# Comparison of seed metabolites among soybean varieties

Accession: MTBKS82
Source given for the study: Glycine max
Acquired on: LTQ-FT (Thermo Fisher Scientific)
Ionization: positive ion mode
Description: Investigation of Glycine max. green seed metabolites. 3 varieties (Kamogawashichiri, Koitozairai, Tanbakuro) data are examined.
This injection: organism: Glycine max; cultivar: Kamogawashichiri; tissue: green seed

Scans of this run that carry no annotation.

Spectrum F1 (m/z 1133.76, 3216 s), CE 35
Peak m/z	relative abundance
1043.92	0.04
1101.49	1.00
1102.58	0.45

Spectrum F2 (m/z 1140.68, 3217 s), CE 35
Peak m/z	relative abundance
1010.48	0.04
1081.61	1.00
1082.65	0.47
1083.67	0.22
1084.82	0.06
1121.65	0.39
1122.65	0.24
1123.73	0.09

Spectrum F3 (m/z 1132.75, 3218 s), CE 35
Peak m/z	relative abundance
665.39	0.04
1101.46	1.00
1102.66	0.05

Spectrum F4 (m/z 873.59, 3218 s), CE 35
Peak m/z	relative abundance
533.33	0.59
534.36	0.22
535.37	0.05
592.55	0.24
593.40	1.00
594.39	0.40
595.38	0.08

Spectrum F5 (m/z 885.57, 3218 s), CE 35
Peak m/z	relative abundance
547.31	0.82
548.30	0.22
575.23	0.03
579.43	0.05
606.21	0.06
607.31	1.00
608.37	0.30
826.86	0.04
857.68	0.16
858.58	0.08

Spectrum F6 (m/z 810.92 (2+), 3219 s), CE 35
Peak m/z	relative abundance
538.43	0.04
665.88	0.12
666.74	0.14
680.12	0.83
681.03	0.14
722.60	0.16
723.52	0.08
727.99	0.07
736.35	0.70
737.12	1.00
738.07	0.10
788.14	0.26
788.97	0.08
793.24	0.10
794.15	0.04
1065.68	0.10
1066.57	0.06
1164.53	0.20
1165.56	0.15
1166.70	0.08
1221.63	0.09
1222.75	0.09

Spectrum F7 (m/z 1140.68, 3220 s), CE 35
Peak m/z	relative abundance
1010.64	0.04
1054.82	0.03
1081.65	1.00
1082.65	0.57
1083.69	0.24
1084.67	0.05
1121.63	0.38
1122.71	0.28
1123.78	0.07
1124.75	0.04

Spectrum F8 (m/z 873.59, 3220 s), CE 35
Peak m/z	relative abundance
533.40	0.50
534.42	0.20
535.39	0.05
592.47	0.19
593.36	1.00
594.36	0.37
595.34	0.06

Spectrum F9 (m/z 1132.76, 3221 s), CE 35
Peak m/z	relative abundance
1101.43	1.00

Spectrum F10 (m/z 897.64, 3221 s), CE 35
Peak m/z	relative abundance
309.93	0.42
339.76	0.69
375.53	0.32
435.55	0.54
523.13	0.29
541.63	0.50
558.66	0.87
561.46	0.42
631.16	0.30
641.63	0.55
665.35	0.46
692.30	0.44
723.85	0.77
724.49	0.34
739.94	0.60
740.80	0.44
767.92	0.61
783.12	1.00
815.51	0.29
833.57	0.31
861.81	0.88
877.58	0.52

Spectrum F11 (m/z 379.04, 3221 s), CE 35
Peak m/z	relative abundance
309.95	1.00
311.01	0.13
312.04	0.30

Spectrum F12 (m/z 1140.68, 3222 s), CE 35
Peak m/z	relative abundance
1010.64	0.04
1081.63	1.00
1082.66	0.52
1083.70	0.22
1084.66	0.04
1111.74	0.04
1121.67	0.39
1122.68	0.26
1123.66	0.09
1124.76	0.04

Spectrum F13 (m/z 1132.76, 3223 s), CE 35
Peak m/z	relative abundance
665.38	0.04
1043.49	0.04
1101.48	1.00
1102.57	0.03

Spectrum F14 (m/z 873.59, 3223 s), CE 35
Peak m/z	relative abundance
533.33	0.59
534.38	0.23
535.40	0.04
592.50	0.23
593.39	1.00
594.33	0.39
595.32	0.09

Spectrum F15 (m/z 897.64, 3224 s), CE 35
Peak m/z	relative abundance
376.08	0.47
473.44	0.37
560.80	0.34
564.01	0.35
588.82	0.64
617.65	0.24
626.29	0.24
655.27	0.28
659.31	0.44
706.54	0.36
733.69	0.26
740.59	0.32
767.50	1.00
775.87	0.32
783.74	0.68
794.63	0.47
811.25	0.58
843.75	0.25
848.47	0.30
860.72	0.54
877.01	0.47
879.32	0.68

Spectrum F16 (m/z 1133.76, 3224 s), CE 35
Peak m/z	relative abundance
1101.46	1.00
1102.51	0.49

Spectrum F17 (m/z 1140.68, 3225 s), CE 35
Peak m/z	relative abundance
1010.52	0.04
1011.66	0.03
1081.64	1.00
1082.64	0.54
1083.63	0.29
1084.53	0.05
1111.61	0.03
1121.64	0.41
1122.68	0.31
1123.66	0.07
1124.75	0.04

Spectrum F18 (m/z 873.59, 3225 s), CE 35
Peak m/z	relative abundance
533.35	0.60
534.37	0.22
535.46	0.04
592.54	0.20
593.40	1.00
594.35	0.35
595.27	0.08

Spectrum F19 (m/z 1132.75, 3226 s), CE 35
Peak m/z	relative abundance
1101.47	1.00
1102.63	0.04

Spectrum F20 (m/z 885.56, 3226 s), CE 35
Peak m/z	relative abundance
547.33	0.53
548.26	0.21
575.26	0.04
579.49	0.03
607.24	1.00
608.36	0.37
825.69	0.04
857.62	0.16
858.64	0.07

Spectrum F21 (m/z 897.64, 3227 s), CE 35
Peak m/z	relative abundance
376.19	0.32
400.86	0.34
518.09	0.27
527.47	0.33
539.38	0.43
592.53	0.45
604.33	0.20
627.36	0.20
651.02	0.23
739.61	0.86
760.66	0.32
766.21	0.25
767.39	0.34
784.82	0.27
785.89	1.00
786.66	0.34
805.92	0.30
812.66	0.63
815.70	0.24
848.73	0.30
859.98	0.36
861.72	0.42

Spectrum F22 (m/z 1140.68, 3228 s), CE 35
Peak m/z	relative abundance
1010.66	0.06
1053.70	0.04
1081.62	1.00
1082.65	0.59
1083.65	0.24
1084.76	0.07
1121.74	0.39
1122.65	0.22
1123.72	0.09
1124.64	0.03

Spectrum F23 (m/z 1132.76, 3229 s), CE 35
Peak m/z	relative abundance
1043.49	0.04
1101.39	1.00
1102.45	0.06

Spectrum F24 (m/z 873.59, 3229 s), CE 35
Peak m/z	relative abundance
533.37	0.54
534.39	0.23
535.45	0.04
592.32	0.15
593.35	1.00
594.35	0.36
595.40	0.07

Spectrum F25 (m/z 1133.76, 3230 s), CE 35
Peak m/z	relative abundance
1043.57	0.03
1101.45	1.00
1102.54	0.53

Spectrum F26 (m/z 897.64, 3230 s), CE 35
Peak m/z	relative abundance
441.39	0.26
542.48	0.59
545.32	0.25
557.76	0.20
588.73	0.28
627.40	0.30
654.50	0.44
670.72	0.37
723.36	0.25
724.67	0.50
762.13	0.35
767.12	1.00
768.48	0.58
771.42	0.22
801.62	0.34
810.87	0.58
813.62	0.31
846.81	0.55
853.67	0.21
865.28	0.34
881.78	0.39
887.24	0.91

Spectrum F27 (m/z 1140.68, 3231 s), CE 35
Peak m/z	relative abundance
1010.60	0.06
1011.74	0.04
1053.70	0.05
1081.65	1.00
1082.66	0.67
1083.66	0.25
1084.75	0.07
1121.66	0.43
1122.60	0.22
1123.68	0.11

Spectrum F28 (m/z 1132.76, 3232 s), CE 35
Peak m/z	relative abundance
665.46	0.03
1101.42	1.00
1102.57	0.04

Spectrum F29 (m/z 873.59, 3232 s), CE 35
Peak m/z	relative abundance
533.39	0.56
534.39	0.20
535.40	0.04
592.52	0.19
593.40	1.00
594.35	0.38
595.34	0.08

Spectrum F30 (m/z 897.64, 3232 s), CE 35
Peak m/z	relative abundance
347.44	0.71
352.64	0.84
447.15	0.21
473.50	0.20
539.40	0.19
543.47	0.20
561.43	0.22
567.54	0.21
672.43	0.25
686.59	0.41
697.32	0.37
716.46	0.20
723.47	0.58
763.63	0.40
767.62	1.00
768.51	0.88
775.70	0.66
793.74	0.31
848.63	0.30
850.51	0.27
859.95	0.59
879.88	0.64

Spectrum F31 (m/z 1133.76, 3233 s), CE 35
Peak m/z	relative abundance
1043.52	0.03
1101.43	1.00
1102.47	0.52

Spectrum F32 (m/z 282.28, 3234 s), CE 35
Peak m/z	relative abundance
95.09	0.06
97.23	0.05
109.30	0.04
114.18	0.04
121.16	0.04
123.12	0.04
128.12	0.04
135.13	0.07
142.22	0.04
149.16	0.11
151.19	0.05
163.21	0.08
170.30	0.04
177.22	0.07
191.22	0.05
198.28	0.05
212.25	0.04
226.30	0.04
247.30	0.98
248.33	0.15
265.24	1.00
266.24	0.18

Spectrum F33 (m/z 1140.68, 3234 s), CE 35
Peak m/z	relative abundance
1010.69	0.03
1053.70	0.04
1081.60	1.00
1082.71	0.64
1083.74	0.20
1084.67	0.07
1111.66	0.03
1121.66	0.41
1122.63	0.23
1123.66	0.12

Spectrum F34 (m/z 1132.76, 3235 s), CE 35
Peak m/z	relative abundance
665.46	0.03
1043.37	0.04
1101.44	1.00
1102.41	0.03

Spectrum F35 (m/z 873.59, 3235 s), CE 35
Peak m/z	relative abundance
533.38	0.60
534.32	0.23
535.37	0.04
592.53	0.25
593.39	1.00
594.36	0.42
595.38	0.08

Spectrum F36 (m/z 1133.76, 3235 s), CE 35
Peak m/z	relative abundance
1101.48	1.00
1102.47	0.55

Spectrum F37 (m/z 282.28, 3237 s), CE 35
Peak m/z	relative abundance
95.12	0.05
97.09	0.05
109.09	0.04
111.18	0.04
121.19	0.04
128.20	0.04
135.22	0.08
137.12	0.04
142.13	0.04
149.13	0.09
156.24	0.04
163.14	0.09
170.22	0.04
177.21	0.07
184.29	0.05
191.30	0.04
198.26	0.05
212.28	0.05
247.28	0.92
248.38	0.17
265.24	1.00
266.39	0.15

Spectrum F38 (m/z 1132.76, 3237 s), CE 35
Peak m/z	relative abundance
1043.51	0.04
1101.48	1.00
1102.57	0.05

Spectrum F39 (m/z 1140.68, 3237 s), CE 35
Peak m/z	relative abundance
1010.56	0.05
1053.66	0.04
1081.61	1.00
1082.67	0.61
1083.68	0.25
1084.66	0.05
1111.68	0.03
1121.72	0.38
1122.73	0.26
1123.75	0.11
1124.80	0.03

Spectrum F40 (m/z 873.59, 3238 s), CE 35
Peak m/z	relative abundance
533.36	0.58
534.35	0.21
535.44	0.05
592.49	0.22
593.42	1.00
594.36	0.41
595.37	0.08

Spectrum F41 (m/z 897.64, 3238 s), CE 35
Peak m/z	relative abundance
302.12	0.15
378.10	0.22
559.38	0.28
584.77	0.67
593.24	0.30
597.22	0.28
627.47	0.31
639.46	0.47
669.44	0.25
670.85	0.35
710.39	0.48
727.42	0.20
763.63	0.18
767.52	1.00
779.78	0.44
795.33	0.16
796.70	0.69
798.15	0.23
811.79	0.28
861.08	0.35
877.73	0.34
880.79	0.25

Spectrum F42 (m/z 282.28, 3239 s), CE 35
Peak m/z	relative abundance
95.04	0.04
109.11	0.06
114.07	0.04
123.18	0.04
128.20	0.04
135.16	0.07
137.22	0.04
149.20	0.10
151.29	0.05
163.14	0.08
165.26	0.04
170.25	0.05
177.17	0.07
184.13	0.05
191.11	0.06
198.19	0.05
212.33	0.04
226.31	0.04
247.28	0.89
248.36	0.23
265.27	1.00
266.32	0.17

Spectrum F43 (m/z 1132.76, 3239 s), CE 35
Peak m/z	relative abundance
1043.44	0.06
1101.46	1.00
1102.35	0.04

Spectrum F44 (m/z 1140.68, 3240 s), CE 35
Peak m/z	relative abundance
1010.49	0.05
1053.59	0.05
1081.61	1.00
1082.65	0.55
1083.63	0.22
1084.78	0.10
1111.71	0.04
1121.66	0.37
1122.71	0.24
1123.71	0.06

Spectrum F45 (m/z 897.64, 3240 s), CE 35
Peak m/z	relative abundance
375.75	0.22
377.65	0.53
506.51	0.37
531.37	0.35
550.13	0.29
555.79	0.32
561.94	0.54
614.96	0.18
618.67	0.26
635.29	0.25
670.43	0.50
672.42	0.45
706.57	0.25
723.61	0.45
767.65	0.88
768.59	1.00
783.45	0.15
784.90	0.57
830.81	0.65
849.86	0.58
855.75	0.39
881.81	0.32

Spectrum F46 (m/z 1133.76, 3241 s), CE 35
Peak m/z	relative abundance
1101.48	1.00
1102.50	0.55

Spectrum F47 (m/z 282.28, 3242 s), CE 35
Peak m/z	relative abundance
95.09	0.06
97.19	0.04
109.18	0.05
111.15	0.04
121.17	0.05
123.22	0.05
128.12	0.06
135.20	0.08
137.22	0.05
139.21	0.04
149.20	0.11
153.23	0.04
163.23	0.10
170.19	0.05
177.26	0.08
184.17	0.06
191.26	0.04
198.38	0.05
247.27	0.95
248.28	0.21
265.28	1.00
266.28	0.20

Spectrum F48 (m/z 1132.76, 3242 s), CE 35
Peak m/z	relative abundance
1043.47	0.05
1101.42	1.00
1102.72	0.04

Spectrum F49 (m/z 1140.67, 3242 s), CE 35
Peak m/z	relative abundance
1010.75	0.05
1053.70	0.04
1081.58	1.00
1082.62	0.53
1083.64	0.22
1084.74	0.10
1111.58	0.04
1121.69	0.35
1122.70	0.22
1123.74	0.12

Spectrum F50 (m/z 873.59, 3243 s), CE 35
Peak m/z	relative abundance
533.36	0.57
534.37	0.22
535.33	0.04
592.50	0.22
593.41	1.00
594.39	0.37
595.40	0.08

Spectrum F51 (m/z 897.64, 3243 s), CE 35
Peak m/z	relative abundance
277.11	0.30
327.26	0.61
437.17	0.16
472.41	0.60
537.18	0.34
563.45	0.31
576.51	0.18
577.52	0.37
587.34	0.22
591.19	0.23
637.97	0.20
699.47	0.29
723.59	0.78
767.66	1.00
768.56	0.66
783.62	0.76
785.58	0.36
807.82	0.28
812.51	0.85
822.98	0.43
847.39	0.38
879.78	0.35

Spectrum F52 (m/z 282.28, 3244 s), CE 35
Peak m/z	relative abundance
95.12	0.04
109.08	0.06
111.18	0.04
123.22	0.04
128.17	0.05
135.12	0.08
142.26	0.04
149.19	0.10
151.29	0.04
163.21	0.09
165.25	0.04
170.29	0.04
177.19	0.07
184.32	0.05
191.30	0.05
198.29	0.05
212.26	0.04
226.24	0.04
247.26	0.89
248.29	0.18
265.29	1.00
266.39	0.21

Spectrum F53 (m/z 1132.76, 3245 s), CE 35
Peak m/z	relative abundance
1101.47	1.00

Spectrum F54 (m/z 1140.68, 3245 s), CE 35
Peak m/z	relative abundance
1010.59	0.05
1053.72	0.05
1081.62	1.00
1082.65	0.51
1083.62	0.23
1084.63	0.05
1121.68	0.39
1122.70	0.22
1123.68	0.08

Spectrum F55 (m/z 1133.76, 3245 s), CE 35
Peak m/z	relative abundance
1101.44	1.00
1102.56	0.49

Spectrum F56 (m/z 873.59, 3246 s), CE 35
Peak m/z	relative abundance
533.38	0.56
534.37	0.19
535.36	0.04
592.43	0.16
593.39	1.00
594.36	0.36
595.42	0.06

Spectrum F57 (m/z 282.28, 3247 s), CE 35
Peak m/z	relative abundance
95.05	0.06
97.10	0.04
109.14	0.06
111.19	0.04
121.19	0.05
135.14	0.09
142.24	0.05
149.18	0.10
151.16	0.05
163.23	0.09
165.15	0.04
170.29	0.05
177.30	0.07
184.25	0.05
191.32	0.04
198.27	0.06
212.34	0.05
226.34	0.06
247.31	0.91
248.38	0.15
265.23	1.00
266.28	0.19

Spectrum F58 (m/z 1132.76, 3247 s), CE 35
Peak m/z	relative abundance
665.37	0.03
1043.43	0.04
1101.46	1.00
1102.33	0.05

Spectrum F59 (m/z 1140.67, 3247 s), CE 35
Peak m/z	relative abundance
1010.70	0.05
1053.70	0.03
1081.64	1.00
1082.68	0.54
1083.69	0.20
1084.75	0.05
1121.67	0.31
1122.67	0.20
1123.77	0.07
1124.67	0.03

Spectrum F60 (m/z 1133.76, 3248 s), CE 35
Peak m/z	relative abundance
1043.70	0.03
1101.48	1.00
1102.50	0.55

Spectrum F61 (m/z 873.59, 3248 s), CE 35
Peak m/z	relative abundance
533.35	0.56
534.39	0.22
535.36	0.04
592.54	0.23
593.40	1.00
594.37	0.36
595.39	0.09

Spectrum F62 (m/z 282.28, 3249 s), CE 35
Peak m/z	relative abundance
95.16	0.04
109.13	0.05
121.08	0.04
123.15	0.04
128.22	0.05
135.14	0.07
137.20	0.04
142.19	0.05
149.16	0.09
151.22	0.05
163.22	0.08
170.17	0.05
177.21	0.06
184.24	0.05
191.29	0.05
198.30	0.05
212.26	0.05
226.28	0.04
247.23	0.78
248.34	0.18
265.30	1.00
266.26	0.17

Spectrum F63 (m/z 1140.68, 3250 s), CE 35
Peak m/z	relative abundance
1010.64	0.05
1053.67	0.04
1081.61	1.00
1082.71	0.56
1083.66	0.17
1084.75	0.06
1121.68	0.38
1122.66	0.26
1123.70	0.09
